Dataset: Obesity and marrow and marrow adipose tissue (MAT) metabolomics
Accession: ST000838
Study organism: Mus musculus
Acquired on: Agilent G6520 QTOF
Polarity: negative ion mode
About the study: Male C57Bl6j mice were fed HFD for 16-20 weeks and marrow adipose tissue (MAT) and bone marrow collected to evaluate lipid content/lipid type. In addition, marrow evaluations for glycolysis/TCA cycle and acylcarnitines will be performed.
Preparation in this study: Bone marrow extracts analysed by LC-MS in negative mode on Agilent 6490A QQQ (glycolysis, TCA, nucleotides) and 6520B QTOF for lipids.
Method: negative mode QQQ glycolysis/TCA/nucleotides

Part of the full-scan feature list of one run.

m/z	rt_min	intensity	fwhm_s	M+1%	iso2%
385.172	3.57	2.9e4	13	22	-
387.186	3.59	1.6e4	15	22	15
141.093	3.66	9.8e3	16	-	-
159.105	3.66	8.2e3	22	-	-
146.083	3.69	2.0e4	67	-	-
115.044	3.69	1.9e4	7	-	-
383.151	3.69	9.7e3	11	23	-
148.045	3.71	1.9e4	29	11	-
497.282	3.72	8.9e3	14	-	-
446.293	3.74	9.6e3	17	39	-
137.025	3.76	8.8e4	13	9	1
222.993	3.77	1.0e4	12	-	-
203.084	3.81	2.3e5	20	13	1
294.068	3.82	1.3e4	30	-	-
196.076	3.82	9.0e3	67	-	-
269.151	3.82	7.3e3	11	17	-
331.174	3.84	1.7e4	6	-	-
465.252	3.84	1.5e4	13	31	-
246.009	3.84	1.3e4	11	-	-
514.288	3.84	1.1e4	13	-	-
131.072	3.86	1.7e4	9	11	-
182.047	3.89	2.3e4	9	13	7
170.074	3.89	2.0e4	10	-	-
511.304	3.89	1.7e4	7	31	-
520.291	3.89	1.5e4	8	33	-
185.099	3.89	1.4e4	10	18	-
448.309	3.91	3.4e5	9	28	5
114.057	3.91	9.0e4	56	-	-
217.088	3.91	2.1e4	10	18	-
609.413	3.91	8.5e3	8	40	-
199.079	3.91	8.2e3	10	17	-
158.062	3.92	1.5e4	33	-	-
508.281	3.92	1.3e4	9	49	13
177.129	3.92	7.3e3	7	17	-
197.069	3.94	1.8e4	11	-	-
377.088	3.94	7.5e3	79	-	-
117.057	3.96	6.8e4	7	7	-
391.287	3.96	3.5e4	9	26	5
427.263	3.96	1.3e4	9	32	41
101.061	3.97	7.4e3	7	-	-
241.120	3.99	2.0e4	7	-	-
135.032	4.01	3.8e4	18	8	-
530.237	4.01	7.5e3	11	-	-
178.052	4.06	4.5e4	13	-	-
263.106	4.07	9.9e4	8	15	-
343.031	4.09	1.2e4	8	17	96
124.993	4.14	1.0e4	7	-	-
242.082	4.16	1.9e4	78	13	-
103.041	4.17	2.5e4	9	5	-
464.303	4.19	1.8e4	9	34	6
197.068	4.22	7.7e3	15	-	-
268.802	4.30	1.3e4	6	-	-
270.799	4.30	8.7e3	7	-	-
266.805	4.30	8.1e3	6	-	-
150.887	4.30	6.9e3	9	-	-
152.884	4.32	7.3e3	9	-	-
180.067	4.37	3.7e4	13	14	-
258.849	4.37	7.7e3	15	-	-
256.853	4.40	7.6e3	21	-	-
222.938	4.42	7.1e3	28	-	-
124.008	4.45	2.3e4	120	-	-
246.982	4.45	1.5e4	17	-	-
170.046	4.45	7.6e3	22	-	-
328.986	4.47	1.2e4	18	11	-
304.941	4.47	9.1e3	23	-	-
181.010	4.47	8.2e3	26	-	-
59.015	4.49	2.6e4	33	-	-
345.017	4.50	1.2e4	21	-	-
410.989	4.50	9.6e3	17	-	-
141.018	4.52	1.4e5	33	5	-
386.944	4.52	7.9e3	27	-	-
118.052	4.54	9.4e3	20	-	-
320.971	4.54	7.2e3	42	-	-
223.020	4.55	1.1e4	33	-	-
305.024	4.57	1.4e4	31	13	-
387.027	4.59	1.1e4	27	19	-
171.028	4.64	4.2e4	47	9	-
193.010	4.64	1.0e4	51	-	-
362.983	4.64	8.0e3	43	-	-
201.039	4.65	3.5e4	44	-	-
275.014	4.65	8.2e3	31	-	-
118.970	4.67	1.3e4	68	-	-
89.025	4.67	1.3e4	51	-	-
280.980	4.67	7.5e3	45	-	-
186.046	4.69	1.1e4	30	-	-
187.043	4.74	4.3e4	28	9	-
221.013	4.75	3.1e4	21	14	-
148.982	4.75	2.4e4	90	-	-
146.984	4.77	6.6e4	93	-	-
203.023	4.79	8.1e3	137	-	-
116.973	4.80	3.7e4	74	-	-
250.836	5.43	7.8e3	95	-	-
92.929	5.90	4.2e4	163	-	-
797.425	6.61	7.2e3	130	-	-
969.306	6.68	8.6e3	130	-	-
145.063	6.69	5.0e4	79	8	-
826.405	6.71	8.0e3	131	-	-
734.473	6.74	1.4e4	134	-	-
558.598	6.76	2.4e4	124	-	-
268.803	6.77	8.0e4	132	-	-
798.422	6.77	2.0e4	129	-	-
970.303	6.77	1.6e4	131	-	-
972.300	6.77	1.3e4	132	40	-
616.558	6.77	1.2e4	130	-	-
740.463	6.77	7.0e3	135	-	-
502.636	6.79	3.1e4	128	-	-
324.765	6.79	1.2e4	128	-	-
622.548	6.79	1.2e4	126	-	-
914.341	6.79	9.1e3	132	-	-
736.469	6.81	1.8e4	134	-	-
825.407	6.81	9.8e3	127	-	-
1148.176	6.84	8.1e3	122	-	-
328.759	6.87	1.8e4	130	-	-
446.674	6.87	1.6e4	124	-	-
764.452	6.87	9.3e3	132	-	-
999.285	6.87	8.1e3	130	-	-
560.595	6.89	3.6e4	123	-	-
500.639	6.89	2.4e4	127	-	-
326.762	6.89	2.4e4	127	-	-
442.680	6.89	2.2e4	127	-	-
620.551	6.89	2.1e4	125	-	-
564.589	6.89	1.7e4	124	-	-
680.507	6.89	1.5e4	127	-	-
210.844	6.89	1.2e4	139	-	-
882.367	6.89	1.0e4	131	-	-
440.683	6.89	9.4e3	124	-	-
850.393	6.89	8.3e3	135	-	-
794.428	6.91	3.8e4	128	31	86
676.513	6.91	1.9e4	131	-	-
852.388	6.91	1.4e4	131	-	-
1116.203	6.91	7.0e3	132	-	-
504.633	6.92	2.3e4	127	-	-
618.554	6.92	2.1e4	128	-	-
968.307	6.92	1.3e4	131	-	-
824.408	6.92	1.1e4	131	-	-
971.303	6.92	8.8e3	133	-	-
884.364	6.92	8.2e3	127	-	-
562.592	6.94	3.1e4	124	-	-
738.466	6.94	1.4e4	133	-	-
910.348	6.94	1.2e4	130	76	107
1086.225	6.94	1.1e4	129	-	-
650.531	6.94	9.2e3	124	-	-
855.384	6.94	7.7e3	127	-	-
270.800	6.96	5.2e4	132	-	-
1028.262	6.96	1.6e4	128	48	-
386.718	6.96	1.2e4	125	-	-
648.534	6.96	1.2e4	129	-	-
853.387	6.96	1.0e4	131	-	-
679.509	6.96	9.4e3	125	-	-
674.518	6.96	9.2e3	133	-	-
1032.256	6.96	9.1e3	127	26	-
1147.178	6.96	7.6e3	121	-	-
94.926	6.97	2.6e4	165	-	-
150.888	6.97	2.1e4	142	-	-
1026.266	6.97	1.2e4	129	-	-
883.367	6.97	9.8e3	128	-	-
881.370	6.97	9.1e3	131	-	-
822.414	6.97	8.1e3	132	-	-
998.288	6.97	7.4e3	126	-	-
444.677	6.99	2.5e4	125	-	-
152.885	6.99	2.1e4	140	-	-
1088.220	6.99	1.2e4	129	-	-
942.324	6.99	7.6e3	130	-	-
678.510	7.01	2.4e4	129	-	-
854.385	7.01	1.5e4	126	-	-
1146.180	7.01	1.2e4	122	-	-
790.435	7.01	1.1e4	133	-	-
208.847	7.01	9.4e3	137	-	-
793.433	7.01	9.3e3	133	-	-
506.630	7.02	1.2e4	126	-	-
649.531	7.02	1.1e4	126	-	-
823.410	7.02	1.1e4	129	-	-
1145.182	7.02	8.8e3	124	-	-
737.469	7.02	8.7e3	127	-	-
735.473	7.02	8.4e3	132	-	-
619.553	7.02	8.1e3	128	-	-
913.343	7.02	7.9e3	128	-	-
856.382	7.04	9.2e3	127	-	-
851.391	7.04	7.0e3	133	-	-
766.449	7.06	1.1e4	127	79	-
677.512	7.07	1.1e4	128	-	-
1144.185	7.07	9.9e3	130	-	-
941.326	7.09	8.8e3	132	-	-
940.327	7.09	7.7e3	129	-	-
1057.246	7.11	7.1e3	130	100	96
1000.283	7.21	7.9e3	129	-	-
647.535	7.34	9.1e3	129	-	-
448.671	7.36	7.2e3	123	-	-
792.431	7.37	2.7e4	128	-	-
272.797	7.37	1.6e4	134	-	-
765.450	7.37	1.1e4	130	-	-
154.882	7.37	7.7e3	139	-	-
266.806	7.39	4.9e4	133	-	-
1030.259	7.39	1.4e4	126	-	-
384.721	7.39	1.4e4	127	-	-
800.419	7.39	8.5e3	123	-	-
498.642	7.39	8.5e3	131	-	-
330.756	7.39	8.4e3	125	-	-
556.602	7.39	8.1e3	127	-	-
221.012	7.64	4.5e4	5	-	-
